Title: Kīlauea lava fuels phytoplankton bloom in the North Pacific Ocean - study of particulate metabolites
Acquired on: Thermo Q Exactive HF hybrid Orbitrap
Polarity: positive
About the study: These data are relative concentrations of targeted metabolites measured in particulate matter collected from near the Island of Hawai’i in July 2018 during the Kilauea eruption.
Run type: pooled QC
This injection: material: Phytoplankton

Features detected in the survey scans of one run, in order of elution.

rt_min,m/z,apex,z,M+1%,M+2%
8.92,94.5462,2.1e5,-,-,-
8.92,95.5460,4.1e4,-,-,-
8.95,188.5634,2.1e5,-,-,-
8.95,244.2272,6.8e4,-,-,-
8.95,307.2268,6.6e4,-,-,-
8.95,309.1696,4.6e4,-,-,-
8.95,144.9941,4.2e4,-,-,-
8.95,214.1100,3.5e4,-,-,-
8.95,167.0703,5.0e4,-,-,-
8.97,156.9906,2.1e5,-,-,-
8.97,102.0275,9.5e4,-,-,-
8.97,267.1955,5.9e4,-,-,-
8.97,111.5222,5.3e4,-,-,-
8.97,222.6065,6.3e4,-,-,-
8.98,193.1021,2.2e5,1,17,-
8.98,304.6903,3.6e4,-,-,-
8.98,135.0966,7.0e5,1,16,-
8.98,199.9880,6.9e5,-,-,-
8.98,192.0957,6.6e5,1,11,-
8.98,315.1881,1.8e5,-,-,-
8.98,134.0904,1.2e5,-,-,-
8.98,311.1853,9.0e4,1,19,-
8.98,140.0150,8.9e4,-,-,-
8.98,136.1000,7.7e4,-,-,-
8.98,164.1009,4.3e4,-,-,-
8.98,336.1668,4.1e4,-,-,-
8.98,213.1275,3.7e4,-,-,-
8.98,101.9800,3.6e4,-,-,-
8.99,188.5635,2.1e5,-,-,-
8.99,359.2429,1.9e5,1,24,-
8.99,313.1787,1.9e5,-,-,-
8.99,249.1486,8.7e4,-,-,-
8.99,355.1751,4.1e4,-,-,-
8.99,268.1796,3.6e4,-,-,-
8.99,181.0478,1.6e5,-,-,-
8.99,123.5453,1.4e5,-,-,-
8.99,231.1381,9.5e4,-,-,-
8.99,102.0917,8.3e4,-,-,-
8.99,358.2367,3.8e4,-,-,-
9.00,307.0966,8.7e4,-,-,-
9.00,103.0376,1.0e5,-,-,-
9.01,221.0767,9.2e4,-,-,-
9.01,207.1744,3.6e4,-,-,-
9.02,269.2112,4.2e4,-,-,-
9.04,110.5206,2.0e5,-,-,-
9.04,95.0491,1.9e5,-,-,-
9.04,156.9906,2.2e5,-,-,-
9.04,291.1227,1.0e5,-,-,-
9.04,146.5186,3.9e4,-,-,-
9.05,212.0323,8.1e4,-,-,-
9.05,112.0375,3.9e4,-,-,-
9.05,209.0766,6.2e4,-,-,-
9.06,256.2633,8.5e4,-,-,-
9.06,198.0172,3.9e4,-,-,-
9.06,169.0088,6.7e4,-,-,-
9.06,274.0349,4.2e4,-,-,-
9.06,131.0351,4.1e4,-,-,-
9.07,94.5460,2.2e5,-,-,-
9.07,113.0359,1.3e5,-,-,-
9.07,224.0117,1.2e5,-,-,-
9.07,222.6050,8.7e4,-,-,-
9.07,111.5380,7.3e4,-,-,-
9.07,288.9389,5.8e4,-,-,-
9.07,276.9889,4.6e4,-,-,-
9.07,123.5474,4.3e4,-,-,-
9.07,111.5411,4.3e5,-,-,-
9.07,95.0443,2.7e5,-,-,-
9.07,185.0234,2.3e5,-,-,-
9.07,275.4501,9.5e4,-,-,-
9.07,273.1052,9.4e4,-,-,-
9.07,296.2560,4.1e4,-,-,-
9.07,144.9694,3.7e4,-,-,-
9.07,130.0864,3.5e4,-,-,-
9.07,327.8772,3.5e4,-,-,-
9.08,225.0295,2.3e5,-,-,-
9.08,188.5634,1.8e5,-,-,-
9.08,299.2005,3.9e4,-,-,-
9.08,157.0285,2.7e5,-,-,-
9.08,209.0766,6.8e4,-,-,-
9.08,113.5176,4.7e4,-,-,-
9.08,113.0600,3.5e4,-,-,-
9.09,209.0428,2.5e5,-,-,-
9.09,102.0917,9.2e4,-,-,-
9.09,186.2216,1.2e5,-,-,-
9.09,319.1542,3.9e4,-,-,-
9.11,183.9884,3.8e4,-,-,-
9.12,199.9880,7.0e5,1,6,-
9.12,95.0496,1.9e5,-,-,-
9.12,382.0565,3.8e4,-,-,-
9.12,209.0767,8.4e4,-,-,-
9.12,255.1955,7.9e4,-,-,-
9.12,102.0276,7.8e4,-,-,-
9.12,208.6147,6.4e4,-,-,-
9.12,339.3006,3.7e4,-,-,-
9.13,272.2220,1.9e5,1,19,-
9.13,209.1900,1.6e5,1,21,-
9.13,254.2115,1.1e5,-,-,-
9.13,274.0896,3.9e4,-,-,-
9.13,376.2596,6.4e5,1,25,-
9.13,393.2860,5.7e5,1,22,-
9.13,421.3174,1.3e5,1,31,-
9.13,309.1696,7.4e4,-,-,-
9.13,398.2415,7.3e4,-,-,-
9.14,102.0917,7.6e4,-,-,-
9.14,156.9906,1.9e5,-,-,-
9.15,188.5634,2.2e5,-,-,-
9.15,122.5575,4.1e4,-,-,-
9.15,144.9955,3.9e4,-,-,-
9.16,227.2006,6.8e4,-,-,-
9.16,111.5221,4.5e4,-,-,-
9.17,95.0491,2.0e5,-,-,-
9.17,196.1517,3.6e4,-,-,-
9.17,104.0710,7.7e4,-,-,-
9.17,147.0078,3.8e4,-,-,-
9.18,156.9906,2.0e5,-,-,-
9.18,259.1904,4.0e4,-,-,-
9.18,111.0233,3.6e4,-,-,-
9.19,222.6069,6.7e4,-,-,-
9.19,297.2061,5.4e4,-,-,-
9.19,272.2584,3.8e4,-,-,-
9.20,156.9907,2.0e5,-,-,-
9.21,318.3004,5.5e5,1,19,-
9.21,103.9559,1.9e5,-,-,-
9.21,111.0206,4.9e5,-,-,-
9.21,102.0268,6.9e4,-,-,-
9.22,109.0420,9.3e4,-,-,-
9.22,102.0414,6.0e4,-,-,-
9.22,111.5221,4.7e4,-,-,-
9.22,122.5574,3.8e4,-,-,-
9.22,107.0495,3.5e4,-,-,-
9.22,183.9880,3.5e4,-,-,-
9.23,102.0917,7.8e4,-,-,-
9.23,341.1958,5.7e4,-,-,-
9.23,295.1904,3.4e5,1,18,-
9.23,288.2533,6.5e4,-,-,-
9.23,101.7688,3.7e4,-,-,-
9.24,111.0206,4.7e5,-,-,-
9.24,208.0989,5.2e4,-,-,-
9.24,102.3007,3.6e4,-,-,-
9.24,209.0768,9.5e4,-,-,-
9.24,183.9883,4.4e4,-,-,-
9.25,321.2425,4.8e4,-,-,-
9.25,99.0142,4.1e4,-,-,-
9.26,95.0496,1.7e5,-,-,-
9.26,268.8814,5.1e4,-,-,-
9.27,111.0206,4.6e5,-,-,-
9.27,158.9811,2.0e5,-,-,-
9.27,188.5634,1.8e5,-,-,-
9.28,102.0917,8.4e4,-,-,-
9.28,117.0281,4.7e4,-,-,-
9.29,286.9419,1.5e5,-,-,-
9.29,271.1903,3.5e4,-,-,-
9.29,98.9847,6.1e4,-,-,-
9.29,183.9885,4.0e4,-,-,-
9.30,244.2636,9.0e4,-,-,-
9.30,188.5634,1.8e5,-,-,-
9.30,95.0496,1.6e5,-,-,-
9.30,184.0374,7.8e4,-,-,-
9.31,102.0411,6.8e4,-,-,-
9.31,304.6903,3.7e4,-,-,-
9.31,415.2115,3.5e4,-,-,-
9.31,131.0350,3.5e4,-,-,-
9.32,102.0268,6.5e4,-,-,-
9.32,111.5218,4.6e4,-,-,-
9.32,188.5634,1.7e5,-,-,-
9.33,269.2112,3.5e4,-,-,-
9.33,156.9906,1.9e5,-,-,-
9.35,172.9564,5.1e5,-,-,-
9.35,124.5437,4.1e5,-,-,-
9.35,321.2425,1.1e5,-,-,-
9.36,111.0204,4.8e5,-,-,-
9.36,254.2478,8.4e4,1,22,-
9.37,111.0206,4.6e5,-,-,-
9.37,200.2373,4.7e4,-,-,-
9.37,227.2006,4.6e4,-,-,-
9.37,180.1747,3.6e4,-,-,-
9.38,226.1802,5.6e4,-,-,-
9.38,200.9912,4.1e4,-,-,-
9.38,109.5220,2.2e5,-,-,-
9.39,211.9876,6.4e4,-,-,-
9.39,92.5228,3.8e4,-,-,-
9.40,243.1956,1.6e5,1,16,-
9.40,183.9885,4.0e4,-,-,-
9.40,143.5621,3.7e4,-,-,-
9.41,102.0916,7.8e4,-,-,-
9.41,198.1853,5.0e4,-,-,-
9.42,95.0496,1.8e5,-,-,-
9.42,102.0271,8.4e4,-,-,-
9.42,198.0171,4.2e4,-,-,-
9.42,114.0174,3.9e4,-,-,-
9.42,214.9832,3.6e4,-,-,-
9.43,208.5751,4.9e5,-,-,-
9.43,124.0413,1.1e5,-,-,-
9.43,244.2272,5.3e4,-,-,-
9.43,183.9885,3.6e4,-,-,-
9.43,111.0206,5.0e5,-,-,-
9.44,199.9880,6.4e5,1,6,-
9.44,102.0917,9.5e4,-,-,-
9.44,111.5221,4.8e4,-,-,-
9.44,368.0346,4.0e4,-,-,-
